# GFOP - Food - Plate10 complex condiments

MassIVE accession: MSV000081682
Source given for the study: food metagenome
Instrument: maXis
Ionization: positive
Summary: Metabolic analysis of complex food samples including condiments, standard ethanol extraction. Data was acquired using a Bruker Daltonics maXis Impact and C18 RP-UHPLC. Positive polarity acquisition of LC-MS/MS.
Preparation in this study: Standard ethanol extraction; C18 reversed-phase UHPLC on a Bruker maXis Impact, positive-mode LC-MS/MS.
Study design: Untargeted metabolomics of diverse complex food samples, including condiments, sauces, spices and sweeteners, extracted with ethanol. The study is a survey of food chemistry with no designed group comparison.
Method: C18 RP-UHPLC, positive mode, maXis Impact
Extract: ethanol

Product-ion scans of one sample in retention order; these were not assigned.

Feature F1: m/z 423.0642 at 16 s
Mz = [185.0419, 186.0457, 203.0527, 204.0585, 221.0604, 365.1054, 366.1087, 367.1101];
relInt = [183, 23, 555, 30, 15, 1000, 150, 38];

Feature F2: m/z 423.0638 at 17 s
Mz = [185.0417, 186.0460, 203.0522, 204.0547, 365.1051, 366.1083, 367.1129];
relInt = [165, 12, 537, 32, 1000, 140, 23];

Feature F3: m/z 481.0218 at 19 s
Mz = [185.0412, 203.0525, 204.0552, 365.1058, 366.1088, 367.1113];
relInt = [155, 318, 25, 1000, 140, 26];

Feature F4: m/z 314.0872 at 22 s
Mz = [97.0302, 136.0620, 137.0625, 143.0320, 154.0832, 164.0572, 168.0648, 178.0711, 196.0944, 201.0618, 202.0701, 236.1269, 254.1376, 272.1448, 280.1113, 296.0719, 298.1256, 314.0854];
relInt = [110, 1000, 45, 124, 71, 143, 56, 50, 176, 119, 148, 82, 33, 41, 35, 93, 53, 179];

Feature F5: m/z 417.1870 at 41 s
Mz = [122.0583, 127.0362, 134.0974, 146.0992, 148.1124, 149.1138, 164.1062, 175.1229, 176.1064, 251.1395, 273.1577, 315.1353, 329.1517, 345.1451, 363.1540, 381.1671, 401.1874, 402.1967];
relInt = [66, 102, 97, 52, 1000, 101, 58, 156, 246, 63, 67, 157, 53, 82, 70, 124, 149, 63];

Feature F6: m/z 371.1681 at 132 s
Mz = [135.0439, 145.0274, 163.0394, 164.0422, 177.0539, 193.0550, 371.1676];
relInt = [128, 166, 1000, 126, 60, 48, 122];

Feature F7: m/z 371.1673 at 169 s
Mz = [203.0553, 369.1548, 371.1665];
relInt = [70, 156, 1000];

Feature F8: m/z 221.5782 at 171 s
Mz = [84.0463, 106.0418, 108.0549, 119.0367, 120.0430, 124.0456, 148.0508, 176.0547, 177.0644, 178.0667];
relInt = [70, 70, 89, 114, 93, 59, 1000, 355, 162, 116];

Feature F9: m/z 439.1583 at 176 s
Mz = [96.0163, 113.0260, 120.0452, 176.0560, 186.0441, 202.0643, 295.0939, 296.1009, 439.1599];
relInt = [39, 40, 55, 99, 36, 64, 188, 41, 1000];

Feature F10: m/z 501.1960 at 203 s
Mz = [141.0518, 145.0266, 147.0449, 177.0554, 212.1311, 230.1373, 317.0829, 320.2180, 333.0759, 335.0959, 341.1185, 369.1497, 375.1301, 445.1737, 473.1628, 474.1667, 475.1665, 501.1940];
relInt = [12, 14, 12, 51, 22, 19, 65, 12, 14, 22, 23, 40, 14, 22, 1000, 277, 46, 830];

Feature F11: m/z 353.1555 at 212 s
Mz = [203.0521, 353.1560];
relInt = [79, 1000];

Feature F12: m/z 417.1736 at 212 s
Mz = [123.1205, 151.1135, 216.1245, 415.2314, 417.1744];
relInt = [130, 145, 50, 463, 1000];

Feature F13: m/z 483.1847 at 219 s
Mz = [97.0290, 107.0852, 133.0521, 135.1147, 151.1134, 153.1267, 163.0436, 169.1205, 193.1203, 207.0653, 253.1412, 333.0818, 335.0963, 353.1614, 481.1754, 481.2600, 483.1839];
relInt = [29, 28, 58, 86, 47, 40, 42, 36, 58, 28, 89, 35, 68, 30, 68, 101, 1000];

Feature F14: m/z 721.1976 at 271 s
Mz = [112.0760, 127.0387, 136.0589, 139.0399, 145.0493, 154.0857, 181.0495, 271.0603, 272.0603, 280.1184, 301.0715, 302.0734, 303.0777, 305.1006, 323.0603, 407.1297, 589.1570, 721.1933];
relInt = [27, 47, 21, 27, 42, 30, 20, 203, 40, 28, 1000, 167, 26, 31, 31, 69, 46, 34];

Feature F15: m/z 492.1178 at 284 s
Mz = [119.0485, 147.0439, 148.0479, 165.0539, 187.0386, 291.0886, 309.0981, 310.1017, 331.0790];
relInt = [25, 1000, 103, 51, 12, 21, 137, 22, 115];

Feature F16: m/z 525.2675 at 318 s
Mz = [145.0491, 147.0444, 159.1165, 185.0386, 271.0570, 311.2256, 331.1006, 455.1964, 523.2517, 525.2664];
relInt = [24, 54, 24, 22, 22, 26, 39, 33, 138, 1000];

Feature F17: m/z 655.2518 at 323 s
Mz = [287.0912, 288.0964, 289.0977, 301.1799, 305.1734, 307.1917, 308.1919, 309.0713, 309.1973, 310.0801, 311.2204, 327.0840, 351.2167, 369.0947, 369.1670, 370.1708, 387.1796, 399.1067];
relInt = [47, 73, 54, 74, 42, 79, 47, 376, 49, 81, 305, 108, 69, 41, 1000, 282, 79, 46];

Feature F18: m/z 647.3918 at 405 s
Mz = [285.1822, 287.2004, 299.1983, 300.2018, 317.2086, 318.2133, 319.2104, 351.0875, 351.1772, 353.1749, 354.1751, 355.1857, 371.1831];
relInt = [12, 12, 75, 17, 1000, 193, 35, 12, 11, 108, 18, 24, 16];

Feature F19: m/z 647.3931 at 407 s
Mz = [145.1012, 151.0768, 299.2012, 317.2101, 318.2135, 319.2233, 333.2040, 353.1750, 355.1881, 356.2031, 645.3347];
relInt = [29, 30, 121, 1000, 246, 44, 32, 70, 67, 27, 24];

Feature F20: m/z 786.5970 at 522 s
Mz = [146.9827, 184.0728, 185.0770, 491.2605, 507.2554, 508.2744, 535.2873, 599.4936, 726.5032, 783.4633, 784.4783, 786.6024];
relInt = [22, 1000, 80, 43, 28, 16, 33, 19, 18, 17, 27, 81];

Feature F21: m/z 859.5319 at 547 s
Mz = [95.0899, 107.0865, 133.1005, 135.1223, 184.0721, 263.2377, 265.2526, 283.0197, 284.0234, 337.2730, 573.4830, 574.4924, 596.4824, 599.5071, 600.5073, 601.5116, 856.5061, 857.5011];
relInt = [28, 27, 24, 28, 38, 81, 42, 268, 45, 42, 48, 51, 25, 1000, 465, 114, 103, 30];

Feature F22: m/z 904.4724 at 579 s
Mz = [184.0754, 188.0936, 220.0379, 265.2513, 268.0557, 283.9970, 286.0718, 303.9793, 304.0781, 305.9804, 306.9828, 603.5360, 604.5387, 605.5399, 633.5142, 822.5609, 902.4796, 904.4744];
relInt = [28, 64, 62, 55, 29, 25, 34, 25, 31, 539, 75, 1000, 377, 65, 27, 48, 24, 312];

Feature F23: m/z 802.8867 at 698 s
Mz = [117.0889, 175.1320, 351.2230, 380.7504, 389.2462, 409.2671, 438.2913, 467.3063, 467.8106, 496.3291, 496.8339, 525.3539, 554.3668, 563.3781, 612.4129, 679.4579, 795.5442, 802.8845];
relInt = [81, 126, 95, 101, 96, 143, 94, 115, 99, 207, 100, 190, 140, 106, 91, 81, 80, 1000];

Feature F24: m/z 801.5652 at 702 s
Mz = [175.1338, 186.1240, 409.2668, 438.2832, 467.3098, 467.8125, 496.3302, 505.3339, 525.3544, 525.8538, 554.3704, 554.8782, 583.3979, 583.8951, 612.4105, 621.4205, 737.5013, 795.5413];
relInt = [354, 463, 867, 531, 1000, 529, 550, 354, 806, 424, 474, 354, 463, 463, 421, 581, 691, 474];

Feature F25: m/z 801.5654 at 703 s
Mz = [117.0890, 186.1243, 380.2469, 409.2690, 438.2891, 447.2882, 467.3089, 467.8113, 496.3308, 496.8352, 525.3481, 554.3661, 554.8627, 583.3930, 612.4016, 621.4227, 641.4408, 737.4907];
relInt = [494, 516, 766, 932, 719, 509, 509, 679, 1000, 540, 926, 531, 389, 645, 370, 580, 593, 503];

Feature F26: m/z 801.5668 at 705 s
Mz = [99.0820, 175.1310, 186.1223, 380.2500, 409.2637, 438.2833, 447.2970, 467.3103, 467.8033, 505.3292, 525.3564, 583.3914, 583.8958, 621.4135, 679.4615, 737.4993, 795.5278, 796.5464];
relInt = [797, 882, 789, 736, 984, 593, 634, 711, 740, 776, 711, 833, 605, 703, 756, 1000, 720, 614];

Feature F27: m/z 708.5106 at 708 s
Mz = [439.2026, 495.2681, 496.2686, 497.2702, 551.2653, 551.3286, 552.3314, 553.3402, 607.3893, 608.3944, 609.3960, 663.4553, 664.4577, 665.4693, 706.5090];
relInt = [151, 728, 200, 49, 61, 835, 271, 95, 1000, 386, 73, 714, 294, 74, 57];

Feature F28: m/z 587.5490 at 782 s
Mz = [587.5492];
relInt = [1000];

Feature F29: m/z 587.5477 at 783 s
Mz = [585.3848, 587.5482];
relInt = [7, 1000];
